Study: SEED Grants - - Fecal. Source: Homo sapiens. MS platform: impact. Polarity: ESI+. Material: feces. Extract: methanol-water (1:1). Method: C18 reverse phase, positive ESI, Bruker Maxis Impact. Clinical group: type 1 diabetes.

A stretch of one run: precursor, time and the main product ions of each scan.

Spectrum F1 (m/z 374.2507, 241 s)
data <- data.frame(mz = c(110.073, 149.062, 156.080, 203.146, 219.178, 220.182),
  intensity = c(128, 121, 213, 135, 999, 136))

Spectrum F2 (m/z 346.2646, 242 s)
data <- data.frame(mz = c(107.088, 109.102, 125.098, 142.126, 155.109, 160.136, 163.078, 173.119, 196.137, 346.261),
  intensity = c(566, 673, 982, 822, 768, 852, 607, 797, 999, 825))

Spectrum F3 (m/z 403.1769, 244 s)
data <- data.frame(mz = c(107.051, 159.000, 177.010, 185.042, 219.022, 249.033, 291.043, 299.205, 357.144, 403.180),
  intensity = c(999, 330, 364, 290, 310, 338, 216, 215, 270, 264))

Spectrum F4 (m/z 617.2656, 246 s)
data <- data.frame(mz = c(220.122, 232.122, 400.288, 490.237, 491.248, 492.252, 540.014, 615.248, 615.324, 617.266),
  intensity = c(216, 168, 63, 58, 56, 62, 120, 55, 233, 999))

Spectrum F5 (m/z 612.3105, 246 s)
data <- data.frame(mz = c(107.051, 133.051, 180.105, 181.104, 283.174, 303.176, 306.189, 308.202, 609.335, 610.337),
  intensity = c(154, 78, 999, 219, 147, 114, 76, 105, 126, 87))

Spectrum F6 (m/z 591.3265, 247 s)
data <- data.frame(mz = c(343.171, 344.178, 345.186, 346.190, 468.257, 469.264, 470.272, 471.276, 591.327),
  intensity = c(567, 485, 547, 51, 84, 76, 999, 119, 95))

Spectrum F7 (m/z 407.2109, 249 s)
data <- data.frame(mz = c(233.120, 251.130, 252.134, 265.145, 293.142, 299.207, 389.201, 405.198, 405.232, 407.211),
  intensity = c(92, 977, 134, 98, 244, 105, 145, 249, 395, 999))

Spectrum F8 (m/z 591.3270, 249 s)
data <- data.frame(mz = c(343.171, 344.178, 345.187, 346.190, 470.273, 471.276),
  intensity = c(126, 106, 540, 54, 999, 111))

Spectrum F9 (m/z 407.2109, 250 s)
data <- data.frame(mz = c(233.119, 251.130, 252.134, 293.142, 299.205, 389.199, 404.290, 405.198, 405.232, 407.212),
  intensity = c(112, 742, 117, 167, 82, 121, 60, 249, 388, 999))

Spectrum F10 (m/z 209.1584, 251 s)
data <- data.frame(mz = c(95.050, 105.036, 105.072, 109.075, 133.105, 149.063, 166.150, 174.988, 203.101, 207.192),
  intensity = c(170, 999, 113, 193, 89, 530, 135, 87, 99, 94))

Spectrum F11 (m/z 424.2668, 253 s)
data <- data.frame(mz = c(132.083, 218.121, 239.159, 247.089, 298.172, 299.181, 300.184, 301.195, 421.226, 424.266),
  intensity = c(94, 243, 87, 147, 187, 999, 212, 181, 99, 394))

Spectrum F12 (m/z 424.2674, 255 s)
data <- data.frame(mz = c(218.122, 289.101, 299.181, 300.185, 301.195, 421.230, 421.264, 422.228, 422.268, 424.265),
  intensity = c(261, 119, 999, 225, 124, 183, 143, 118, 110, 437))

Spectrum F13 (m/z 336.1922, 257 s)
data <- data.frame(mz = c(123.085, 138.093, 147.119, 151.077, 151.125, 290.218, 319.245, 334.180, 334.245, 336.192),
  intensity = c(34, 36, 34, 33, 50, 40, 36, 58, 53, 999))

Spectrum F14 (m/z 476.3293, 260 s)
data <- data.frame(mz = c(158.121, 170.157, 200.132, 267.162, 272.191, 302.168, 458.323, 460.346, 473.259, 476.330),
  intensity = c(500, 230, 285, 211, 306, 299, 273, 176, 202, 999))

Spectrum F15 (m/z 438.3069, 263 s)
data <- data.frame(mz = c(321.173, 417.232, 419.283, 420.297, 421.302, 435.245, 435.278, 436.247, 436.287, 438.308),
  intensity = c(10, 9, 36, 39, 18, 144, 131, 99, 112, 999))

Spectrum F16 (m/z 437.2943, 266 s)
data <- data.frame(mz = c(417.270, 419.287, 434.267, 435.244, 435.278, 437.295),
  intensity = c(47, 86, 59, 984, 645, 999))

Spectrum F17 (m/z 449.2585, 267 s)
data <- data.frame(mz = c(251.133, 333.175, 335.190, 393.231, 433.262, 446.262, 447.211, 447.245, 447.277, 449.260),
  intensity = c(87, 48, 151, 111, 91, 52, 137, 349, 174, 999))

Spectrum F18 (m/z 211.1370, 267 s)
data <- data.frame(mz = c(77.041, 95.051, 105.036, 105.071, 110.085, 133.103, 135.121, 149.063, 152.135, 209.204),
  intensity = c(152, 110, 999, 74, 85, 77, 69, 550, 80, 409))

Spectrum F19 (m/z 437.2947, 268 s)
data <- data.frame(mz = c(417.270, 419.285, 434.237, 434.266, 435.245, 435.277, 437.296),
  intensity = c(38, 83, 30, 38, 686, 539, 999))

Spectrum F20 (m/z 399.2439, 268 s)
data <- data.frame(mz = c(109.067, 125.098, 133.103, 145.103, 149.064, 149.099, 209.121, 272.138, 397.224, 399.242),
  intensity = c(142, 138, 135, 136, 245, 142, 125, 206, 315, 999))

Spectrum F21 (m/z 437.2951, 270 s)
data <- data.frame(mz = c(417.270, 419.283, 434.268, 435.246, 435.279, 437.296),
  intensity = c(84, 73, 40, 751, 999, 659))

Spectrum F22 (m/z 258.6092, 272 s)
data <- data.frame(mz = c(105.036, 106.039, 160.995, 163.079, 164.083, 179.006, 197.017, 215.027),
  intensity = c(999, 89, 53, 459, 55, 108, 170, 204))

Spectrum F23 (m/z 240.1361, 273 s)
data <- data.frame(mz = c(95.051, 105.036, 106.039, 163.079),
  intensity = c(51, 999, 110, 237))

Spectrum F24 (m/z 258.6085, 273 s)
data <- data.frame(mz = c(105.035, 106.039, 160.995, 163.079, 164.082, 179.006, 197.016, 215.027),
  intensity = c(999, 98, 44, 398, 52, 113, 194, 276))

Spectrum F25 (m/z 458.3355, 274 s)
data <- data.frame(mz = c(145.104, 147.120, 199.152, 261.117, 365.291, 366.293, 393.287, 411.298, 440.326, 458.336),
  intensity = c(68, 67, 69, 69, 382, 138, 88, 148, 84, 999))

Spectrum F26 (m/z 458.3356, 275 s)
data <- data.frame(mz = c(145.105, 199.152, 258.108, 261.115, 353.256, 365.292, 366.295, 393.289, 411.298, 458.336),
  intensity = c(149, 89, 123, 103, 93, 471, 139, 141, 137, 999))

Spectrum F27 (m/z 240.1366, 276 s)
data <- data.frame(mz = c(77.040, 95.052, 105.036, 106.039, 163.079),
  intensity = c(41, 55, 999, 102, 243))

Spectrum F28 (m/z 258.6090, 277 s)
data <- data.frame(mz = c(105.036, 106.039, 160.995, 163.079, 164.083, 179.006, 197.017, 215.028, 216.031),
  intensity = c(999, 93, 80, 440, 51, 194, 344, 471, 48))

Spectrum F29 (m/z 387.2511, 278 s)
data <- data.frame(mz = c(107.088, 125.099, 147.119, 159.122, 263.085, 287.122, 305.233, 351.240, 369.203, 370.280),
  intensity = c(899, 999, 708, 683, 834, 787, 811, 690, 940, 868))

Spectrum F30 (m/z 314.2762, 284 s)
data <- data.frame(mz = c(105.036, 128.146, 129.150, 149.063, 168.143),
  intensity = c(142, 999, 70, 388, 66))
